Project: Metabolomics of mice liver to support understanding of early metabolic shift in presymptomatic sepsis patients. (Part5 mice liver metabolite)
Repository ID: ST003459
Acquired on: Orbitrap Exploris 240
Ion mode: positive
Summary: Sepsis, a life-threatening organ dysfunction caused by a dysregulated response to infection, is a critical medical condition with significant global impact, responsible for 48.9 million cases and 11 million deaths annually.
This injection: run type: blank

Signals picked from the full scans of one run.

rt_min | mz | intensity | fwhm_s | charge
7.60 | 347.170 | 1.0e6 | 3 | -
7.61 | 417.265 | 4.8e5 | 3 | -
7.62 | 203.128 | 8.6e5 | 3 | -
7.62 | 216.196 | 7.8e5 | 3 | -
7.62 | 439.278 | 6.7e5 | 3 | -
7.62 | 238.178 | 4.5e5 | 2 | -
7.63 | 181.122 | 9.2e5 | 4 | -
7.63 | 483.304 | 9.1e5 | 3 | -
7.63 | 461.291 | 8.8e5 | 3 | -
7.64 | 527.330 | 9.3e5 | 3 | 2
7.64 | 505.317 | 8.8e5 | 3 | 2
7.64 | 549.343 | 7.8e5 | 3 | -
7.65 | 246.243 | 5.7e6 | 3 | 1
7.65 | 87.044 | 2.4e6 | 3 | -
7.65 | 205.143 | 1.3e6 | 3 | -
7.65 | 381.254 | 1.3e6 | 3 | 1
7.65 | 571.357 | 6.0e5 | 3 | -
7.66 | 241.141 | 6.0e5 | 3 | -
7.66 | 186.149 | 5.9e5 | 3 | -
7.67 | 332.161 | 2.7e6 | 3 | 1
7.67 | 257.222 | 1.2e6 | 3 | -
7.67 | 315.134 | 6.5e5 | 5 | -
7.67 | 337.116 | 6.2e5 | 3 | -
7.67 | 144.138 | 6.1e5 | 3 | -
7.69 | 87.080 | 1.3e7 | 5 | -
7.69 | 163.075 | 8.3e5 | 4 | -
7.71 | 259.238 | 1.7e6 | 3 | -
7.72 | 226.180 | 1.2e7 | 3 | 1
7.72 | 244.191 | 5.0e6 | 3 | 1
7.72 | 266.173 | 2.0e6 | 3 | -
7.72 | 200.164 | 4.9e5 | 3 | -
7.73 | 299.062 | 1.4e6 | 3 | -
7.73 | 529.385 | 6.4e5 | 3 | -
7.73 | 339.054 | 5.2e5 | 5 | -
7.74 | 495.224 | 1.4e6 | 3 | -
7.74 | 378.212 | 1.3e6 | 3 | -
7.74 | 199.180 | 4.5e5 | 5 | -
7.75 | 243.195 | 1.4e6 | 3 | -
7.75 | 246.222 | 5.3e5 | 3 | -
7.76 | 228.196 | 7.4e7 | 3 | 1
7.76 | 250.178 | 2.7e7 | 4 | 1
7.76 | 282.204 | 2.0e7 | 3 | 1
7.76 | 211.169 | 6.1e6 | 3 | 1
7.76 | 193.159 | 6.1e6 | 3 | 1
7.76 | 175.148 | 3.5e6 | 3 | 1
7.76 | 229.180 | 2.7e6 | 4 | 1
7.76 | 266.152 | 2.5e6 | 4 | 1
7.76 | 298.178 | 1.3e6 | 4 | 1
7.76 | 242.212 | 1.1e6 | 3 | -
7.76 | 177.055 | 9.9e5 | 3 | -
7.76 | 227.212 | 8.0e5 | 4 | -
7.76 | 477.366 | 7.6e5 | 3 | -
7.76 | 109.101 | 6.4e5 | 5 | -
7.76 | 95.085 | 5.6e5 | 5 | -
7.77 | 87.080 | 2.2e7 | 5 | -
7.78 | 255.159 | 4.7e5 | 3 | -
7.81 | 346.222 | 6.9e5 | 3 | -
7.82 | 191.164 | 4.6e5 | 4 | -
7.83 | 223.064 | 3.0e7 | 3 | -
7.83 | 263.056 | 5.3e6 | 3 | -
7.83 | 224.063 | 3.9e6 | 3 | -
7.83 | 225.061 | 3.1e6 | 3 | -
7.83 | 448.218 | 2.1e6 | 3 | 1
7.83 | 225.043 | 1.1e6 | 3 | -
7.83 | 237.079 | 7.4e5 | 3 | -
7.83 | 264.055 | 6.8e5 | 3 | -
7.83 | 265.053 | 5.2e5 | 3 | -
7.84 | 170.154 | 8.8e5 | 3 | -
7.84 | 240.196 | 5.1e5 | 3 | -
7.84 | 215.164 | 4.6e5 | 5 | -
7.85 | 265.104 | 1.2e6 | 3 | -
7.85 | 308.171 | 7.6e5 | 3 | -
7.85 | 237.157 | 7.6e5 | 3 | -
7.85 | 81.070 | 5.4e5 | 3 | -
7.86 | 158.154 | 5.0e6 | 3 | 1
7.86 | 317.243 | 7.2e5 | 3 | -
7.88 | 327.008 | 1.8e7 | 3 | 1
7.88 | 251.000 | 6.1e6 | 3 | 1
7.88 | 331.002 | 5.5e6 | 3 | 1
7.88 | 174.992 | 1.6e6 | 3 | -
7.88 | 534.255 | 1.2e6 | 3 | -
7.88 | 254.994 | 6.4e5 | 3 | -
7.88 | 350.987 | 5.7e5 | 3 | -
7.88 | 348.990 | 5.6e5 | 3 | -
7.88 | 98.984 | 5.2e5 | 3 | -
7.89 | 87.080 | 2.8e7 | 7 | -
7.89 | 392.228 | 5.4e5 | 3 | -
7.90 | 73.065 | 8.3e6 | 28 | -
7.91 | 308.186 | 4.4e5 | 3 | -
7.93 | 202.180 | 7.9e5 | 3 | -
7.94 | 242.212 | 4.6e5 | 4 | -
7.95 | 620.292 | 8.1e5 | 3 | -
7.97 | 239.162 | 5.8e6 | 3 | 1
7.97 | 83.085 | 5.6e6 | 3 | 1
7.97 | 199.169 | 4.7e6 | 3 | 1
7.97 | 139.148 | 1.3e6 | 3 | -
7.97 | 225.149 | 1.3e6 | 3 | -
7.97 | 97.101 | 5.2e5 | 3 | -
7.98 | 81.070 | 1.2e6 | 3 | -
7.98 | 309.204 | 5.4e5 | 4 | -
7.99 | 101.096 | 3.5e6 | 6 | -
8.00 | 209.154 | 1.2e6 | 3 | -
8.01 | 72.081 | 5.2e6 | 53 | -
8.01 | 88.084 | 1.7e6 | 320 | -
8.01 | 225.196 | 1.3e6 | 3 | -
8.01 | 228.269 | 7.0e5 | 4 | -
8.02 | 274.274 | 3.3e7 | 3 | 1
8.02 | 338.342 | 1.0e7 | 20 | 1
8.02 | 360.324 | 3.1e6 | 20 | 1
8.02 | 376.298 | 6.9e5 | 18 | -
8.02 | 295.190 | 5.1e5 | 3 | -
8.02 | 318.281 | 4.5e5 | 3 | -
8.05 | 87.080 | 3.0e7 | 3 | -
8.06 | 288.290 | 8.6e5 | 7 | -
8.06 | 227.201 | 7.3e5 | 3 | -
8.07 | 415.212 | 1.1e7 | 3 | 1
8.07 | 432.238 | 6.9e6 | 3 | 1
8.07 | 119.086 | 4.8e5 | 3 | -
8.08 | 302.269 | 1.4e6 | 3 | -
8.08 | 446.254 | 5.2e5 | 3 | -
8.09 | 249.206 | 1.6e6 | 4 | 1
8.10 | 230.248 | 7.4e5 | 3 | -
8.11 | 214.253 | 5.0e5 | 5 | -
8.12 | 287.269 | 9.3e6 | 3 | 1
8.13 | 288.290 | 3.7e6 | 3 | 1
8.13 | 231.159 | 3.3e6 | 3 | 1
8.13 | 171.102 | 1.8e6 | 3 | -
8.13 | 129.055 | 8.3e5 | 3 | -
8.13 | 189.112 | 6.9e5 | 3 | -
8.13 | 706.328 | 6.0e5 | 3 | -
8.13 | 253.180 | 4.7e5 | 6 | -
8.14 | 227.164 | 2.2e6 | 4 | 1
8.14 | 209.154 | 1.5e6 | 4 | 1
8.14 | 249.146 | 9.5e5 | 3 | -
8.16 | 101.096 | 6.1e6 | 10 | -
8.16 | 256.227 | 2.9e6 | 4 | 1
8.16 | 221.117 | 1.3e6 | 3 | -
8.16 | 278.209 | 1.3e6 | 4 | 1
8.16 | 290.269 | 1.2e6 | 3 | -
8.16 | 277.180 | 8.8e5 | 3 | -
8.16 | 310.235 | 7.7e5 | 3 | -
8.17 | 172.170 | 2.0e6 | 3 | -
8.21 | 279.102 | 1.4e7 | 3 | 1
8.21 | 101.096 | 6.2e6 | 3 | -
8.21 | 251.070 | 3.1e6 | 3 | 1
8.21 | 347.125 | 1.2e6 | 5 | 1
8.21 | 311.128 | 6.0e5 | 3 | -
8.24 | 149.023 | 1.4e6 | 4 | 1
8.24 | 177.055 | 7.8e5 | 3 | -
8.24 | 251.128 | 4.6e5 | 3 | -
8.24 | 163.039 | 4.6e5 | 4 | -
8.25 | 101.096 | 6.5e6 | 11 | -
8.25 | 325.144 | 5.9e6 | 3 | 1
8.25 | 579.362 | 1.8e6 | 3 | 1
8.25 | 601.375 | 1.6e6 | 3 | 1
8.25 | 239.162 | 8.6e5 | 5 | -
8.25 | 111.117 | 8.4e5 | 5 | -
8.25 | 304.300 | 6.8e5 | 3 | -
8.25 | 263.082 | 5.1e5 | 5 | -
8.27 | 557.349 | 1.7e6 | 4 | -
8.27 | 535.837 | 1.2e6 | 3 | -
8.27 | 229.143 | 6.0e5 | 3 | -
8.28 | 223.064 | 6.2e6 | 3 | -
8.28 | 297.082 | 2.8e6 | 3 | -
8.28 | 491.309 | 1.5e6 | 3 | -
8.28 | 469.296 | 1.3e6 | 3 | -
8.28 | 315.093 | 1.2e6 | 3 | 1
8.28 | 337.075 | 8.8e5 | 3 | -
8.28 | 224.062 | 7.9e5 | 3 | -
8.28 | 299.062 | 7.6e5 | 3 | -
8.28 | 447.283 | 7.2e5 | 3 | -
8.28 | 332.120 | 7.1e5 | 3 | -
8.28 | 225.061 | 6.4e5 | 3 | -
8.28 | 298.082 | 6.2e5 | 3 | -
8.28 | 430.888 | 5.6e5 | 3 | -
8.29 | 87.080 | 2.5e7 | 3 | -
8.29 | 288.290 | 1.6e6 | 3 | 1
8.29 | 268.227 | 6.7e5 | 5 | 1
8.29 | 744.453 | 5.5e5 | 3 | -
8.29 | 788.479 | 5.0e5 | 4 | -
8.30 | 700.427 | 5.2e5 | 3 | -
8.31 | 325.201 | 5.3e5 | 3 | -
8.32 | 645.401 | 1.4e6 | 3 | 2
8.32 | 667.414 | 9.1e5 | 4 | 2
8.32 | 689.427 | 4.8e5 | 3 | 2
8.33 | 601.375 | 2.8e6 | 3 | 2
8.33 | 623.388 | 2.0e6 | 4 | 2
8.33 | 189.073 | 1.3e6 | 138 | -
8.34 | 535.335 | 4.2e6 | 3 | 2
8.34 | 557.348 | 4.0e6 | 3 | 2
8.34 | 579.362 | 3.3e6 | 3 | 2
8.34 | 249.183 | 8.7e5 | 4 | -
8.34 | 191.179 | 7.7e5 | 4 | -
8.34 | 209.190 | 7.1e5 | 4 | -
8.35 | 513.322 | 3.9e6 | 4 | 2
8.35 | 491.309 | 3.6e6 | 3 | 2
8.35 | 327.078 | 2.7e6 | 3 | 1
8.35 | 310.201 | 6.6e5 | 3 | -
8.35 | 221.117 | 4.6e5 | 4 | -
8.36 | 469.296 | 3.2e6 | 3 | 2
8.36 | 447.283 | 2.3e6 | 4 | 2
8.36 | 425.270 | 1.5e6 | 3 | 2
8.36 | 832.506 | 1.4e6 | 3 | 1
8.36 | 294.206 | 1.0e6 | 3 | 1
8.36 | 876.532 | 8.4e5 | 3 | 1
8.36 | 920.559 | 6.2e5 | 3 | 1
8.37 | 744.453 | 2.3e6 | 3 | 1
8.37 | 700.427 | 2.3e6 | 3 | 1
8.37 | 788.480 | 1.7e6 | 4 | 1
8.37 | 231.159 | 1.6e6 | 3 | 1
8.37 | 175.096 | 7.1e5 | 3 | -
8.37 | 403.257 | 6.9e5 | 3 | 2
8.37 | 101.023 | 4.7e5 | 3 | -
8.37 | 119.034 | 4.6e5 | 3 | -
8.39 | 656.401 | 2.1e6 | 3 | 1
8.39 | 612.375 | 1.8e6 | 4 | 1
8.39 | 568.348 | 1.3e6 | 3 | 1
8.39 | 524.322 | 9.4e5 | 3 | 1
8.39 | 480.296 | 6.1e5 | 3 | 1
8.39 | 297.204 | 5.9e5 | 73 | -
8.39 | 682.290 | 5.7e5 | 61 | -
8.40 | 309.206 | 1.8e6 | 3 | 1
8.41 | 345.275 | 2.9e6 | 3 | 1
8.43 | 101.096 | 5.2e6 | 5 | -
8.43 | 239.164 | 1.6e6 | 3 | 1
8.44 | 183.102 | 4.6e5 | 5 | -
8.45 | 310.201 | 7.8e5 | 3 | 1
8.46 | 301.249 | 6.5e5 | 3 | -
8.47 | 324.275 | 2.9e6 | 3 | 1
8.47 | 291.196 | 1.0e6 | 3 | 1
8.47 | 331.188 | 8.8e5 | 3 | 1
8.50 | 343.296 | 3.1e6 | 4 | 1
8.50 | 365.278 | 7.2e5 | 3 | -
8.52 | 161.096 | 3.3e6 | 3 | 1
8.52 | 299.162 | 3.2e6 | 3 | 1
8.52 | 277.180 | 2.8e6 | 3 | 1
8.52 | 203.107 | 1.9e6 | 3 | 1
8.52 | 221.117 | 1.4e6 | 4 | 1
8.52 | 280.248 | 8.7e5 | 4 | -
8.52 | 238.144 | 6.7e5 | 3 | -
8.52 | 263.222 | 4.9e5 | 4 | -
8.53 | 354.285 | 1.9e6 | 4 | 1
8.54 | 101.096 | 5.0e6 | 4 | -
8.59 | 101.096 | 4.8e6 | 3 | -
8.60 | 256.300 | 7.4e5 | 5 | 1
8.62 | 235.169 | 1.2e6 | 3 | 1
8.63 | 101.096 | 4.8e6 | 5 | -
8.63 | 302.305 | 4.5e6 | 3 | 1
8.66 | 245.175 | 6.5e6 | 3 | 1
8.66 | 115.039 | 4.5e6 | 3 | 1
8.66 | 171.102 | 3.1e6 | 3 | 1
8.66 | 267.157 | 7.0e5 | 3 | -
8.66 | 129.055 | 6.8e5 | 3 | -
8.66 | 189.112 | 6.5e5 | 3 | -
8.66 | 87.044 | 5.7e5 | 4 | -
8.67 | 72.081 | 4.7e6 | 15 | -
8.69 | 332.280 | 5.2e5 | 3 | -
8.69 | 382.295 | 5.0e5 | 3 | -
8.69 | 337.235 | 4.6e5 | 3 | -
8.69 | 279.232 | 4.6e5 | 4 | -
8.70 | 315.264 | 8.8e5 | 6 | 1
8.76 | 249.185 | 3.3e6 | 3 | 1
8.76 | 212.201 | 4.8e5 | 4 | -
8.76 | 267.172 | 4.6e5 | 7 | -
8.80 | 430.346 | 2.3e8 | 3 | 1
8.80 | 842.659 | 8.5e7 | 3 | 1
8.80 | 377.299 | 2.3e7 | 3 | 1
8.80 | 825.633 | 2.1e7 | 3 | 1
8.80 | 847.615 | 1.3e7 | 3 | 1
8.80 | 359.288 | 6.9e6 | 3 | 1
8.80 | 358.282 | 4.6e6 | 3 | -
8.80 | 93.630 | 3.7e6 | 3 | -
8.80 | 429.340 | 2.0e6 | 3 | -
8.80 | 93.741 | 1.9e6 | 3 | -
8.80 | 841.654 | 1.6e6 | 3 | -
8.80 | 540.269 | 1.5e6 | 3 | 1
8.80 | 376.293 | 9.9e5 | 3 | -
8.80 | 879.552 | 8.6e5 | 3 | -
8.80 | 91.738 | 8.1e5 | 3 | -
8.80 | 203.086 | 7.0e5 | 3 | -
8.80 | 93.628 | 6.8e5 | 3 | -
8.80 | 657.428 | 5.2e5 | 3 | -
8.80 | 864.589 | 4.6e5 | 3 | -
8.80 | 513.245 | 4.4e5 | 3 | -
8.81 | 87.080 | 2.9e7 | 28 | -
8.81 | 435.302 | 1.0e7 | 5 | 1
8.81 | 73.065 | 7.5e6 | 48 | -
8.81 | 101.096 | 5.2e6 | 11 | -
8.81 | 395.309 | 5.2e6 | 3 | 1
8.81 | 202.078 | 1.9e6 | 5 | 1
8.81 | 315.301 | 1.6e6 | 3 | 1
8.81 | 467.239 | 1.4e6 | 4 | 1
8.81 | 444.362 | 1.2e6 | 5 | 1
8.81 | 213.149 | 1.1e6 | 4 | -
8.81 | 451.276 | 9.5e5 | 5 | 1
8.81 | 413.320 | 6.7e5 | 3 | -
8.81 | 868.655 | 5.5e5 | 3 | 1
8.81 | 474.354 | 4.5e5 | 4 | -
8.82 | 783.553 | 1.7e6 | 3 | 1
8.82 | 458.342 | 1.3e6 | 3 | 1
8.82 | 778.598 | 6.1e5 | 3 | 1
8.82 | 316.321 | 5.7e5 | 3 | -
8.83 | 331.248 | 1.2e7 | 3 | 1
8.83 | 257.211 | 1.3e6 | 4 | 1
8.83 | 366.285 | 8.5e5 | 3 | -
8.83 | 349.259 | 6.7e5 | 4 | -
8.85 | 371.240 | 1.7e7 | 3 | 1
8.85 | 313.144 | 7.9e6 | 3 | 1
8.85 | 310.311 | 1.4e6 | 11 | 1
8.85 | 387.214 | 6.3e5 | 3 | -
8.85 | 380.301 | 4.5e5 | 3 | -
8.85 | 248.258 | 4.5e5 | 3 | -
8.86 | 205.086 | 5.3e6 | 5 | 1
8.86 | 91.054 | 3.4e6 | 3 | 1
8.86 | 335.125 | 1.3e6 | 3 | 1
8.87 | 149.023 | 7.2e6 | 5 | 1
8.87 | 265.216 | 5.0e5 | 4 | -
8.87 | 195.102 | 4.9e5 | 3 | -
8.88 | 279.159 | 6.5e6 | 4 | 1
8.88 | 244.227 | 5.6e6 | 4 | 1
8.88 | 266.209 | 1.1e6 | 4 | -
8.88 | 269.247 | 4.9e5 | 5 | 1
8.92 | 259.190 | 4.9e6 | 4 | 1
8.92 | 361.222 | 1.8e6 | 3 | 1
8.92 | 383.204 | 8.0e5 | 3 | -
8.92 | 129.055 | 6.2e5 | 4 | -
8.93 | 200.201 | 1.1e7 | 3 | 1
8.93 | 389.112 | 3.1e6 | 3 | 1
8.93 | 297.082 | 2.5e6 | 4 | -
8.93 | 222.183 | 1.3e6 | 3 | 1
8.93 | 223.064 | 1.2e6 | 4 | -
8.93 | 167.055 | 7.4e5 | 4 | -
8.93 | 371.101 | 6.8e5 | 4 | 1
8.93 | 298.082 | 5.1e5 | 4 | -
8.94 | 101.096 | 4.9e6 | 3 | -
8.97 | 149.023 | 1.6e7 | 3 | 1
8.97 | 279.159 | 1.4e7 | 3 | 1
8.97 | 205.086 | 1.4e7 | 3 | 1
8.97 | 163.039 | 4.1e6 | 3 | 1
8.97 | 301.141 | 3.2e6 | 3 | 1
8.98 | 181.050 | 4.7e5 | 4 | -
8.98 | 233.211 | 4.7e5 | 4 | -
8.99 | 87.080 | 2.6e7 | 4 | -
9.00 | 185.117 | 2.1e6 | 4 | 1
9.01 | 399.235 | 8.0e5 | 4 | 1
9.03 | 271.227 | 1.4e6 | 5 | 1
9.03 | 285.242 | 8.0e5 | 5 | 1
9.04 | 297.204 | 2.7e6 | 4 | 1
9.04 | 292.285 | 7.1e5 | 3 | -
9.05 | 257.211 | 4.4e6 | 5 | 1
9.05 | 191.086 | 1.8e6 | 3 | 1
9.05 | 275.258 | 7.8e5 | 3 | -
9.05 | 275.222 | 7.2e5 | 4 | -
9.07 | 87.080 | 2.8e7 | 17 | -
9.07 | 366.285 | 1.1e7 | 5 | 1
9.08 | 371.240 | 6.8e7 | 5 | 1
9.08 | 331.248 | 4.1e7 | 4 | 1
9.08 | 349.259 | 1.4e7 | 5 | 1
9.08 | 387.214 | 4.0e6 | 5 | 1
9.08 | 380.301 | 2.2e6 | 5 | 1
9.08 | 719.492 | 8.3e5 | 3 | 1
9.08 | 397.237 | 6.4e5 | 6 | -
9.08 | 392.281 | 6.4e5 | 5 | -
9.08 | 357.245 | 5.1e5 | 5 | -
9.11 | 321.167 | 7.3e5 | 4 | -
9.12 | 200.201 | 1.3e6 | 4 | 1
9.13 | 416.367 | 1.4e6 | 3 | 1
9.16 | 440.268 | 2.4e6 | 4 | 1
9.17 | 336.311 | 2.1e6 | 4 | 1
9.17 | 443.205 | 2.1e6 | 3 | 1
9.17 | 421.223 | 1.3e6 | 3 | 1
9.17 | 416.268 | 1.2e6 | 3 | -
9.17 | 459.179 | 9.3e5 | 3 | -
9.17 | 319.284 | 8.9e5 | 4 | -
9.17 | 247.227 | 8.1e5 | 7 | 1
9.17 | 423.242 | 5.3e5 | 3 | -
9.19 | 746.721 | 1.1e6 | 9 | -
9.19 | 746.774 | 6.3e5 | 9 | -
9.19 | 675.510 | 4.9e5 | 10 | -
9.20 | 291.253 | 1.2e6 | 9 | 1
9.20 | 746.406 | 6.7e5 | 5 | -
9.20 | 709.485 | 6.0e5 | 11 | -
9.20 | 308.280 | 5.8e5 | 9 | 1
9.20 | 675.605 | 5.1e5 | 6 | -
9.21 | 352.306 | 6.0e5 | 6 | -
9.21 | 335.279 | 4.9e5 | 8 | -
9.22 | 273.185 | 1.4e6 | 5 | 1
9.22 | 834.333 | 6.6e5 | 13 | -
9.22 | 709.435 | 6.6e5 | 9 | -
9.22 | 886.227 | 4.9e5 | 9 | -
9.23 | 72.081 | 5.4e6 | 60 | -
9.23 | 788.038 | 1.4e6 | 7 | 1
9.23 | 787.982 | 9.7e5 | 10 | -
9.23 | 746.457 | 9.2e5 | 11 | -
9.23 | 834.216 | 7.7e5 | 7 | 1
9.23 | 789.092 | 4.9e5 | 10 | -
9.24 | 746.562 | 1.9e6 | 3 | 1
9.24 | 746.826 | 6.9e5 | 4 | 1
9.24 | 788.205 | 5.6e5 | 11 | 1
9.25 | 399.235 | 4.3e6 | 5 | 1
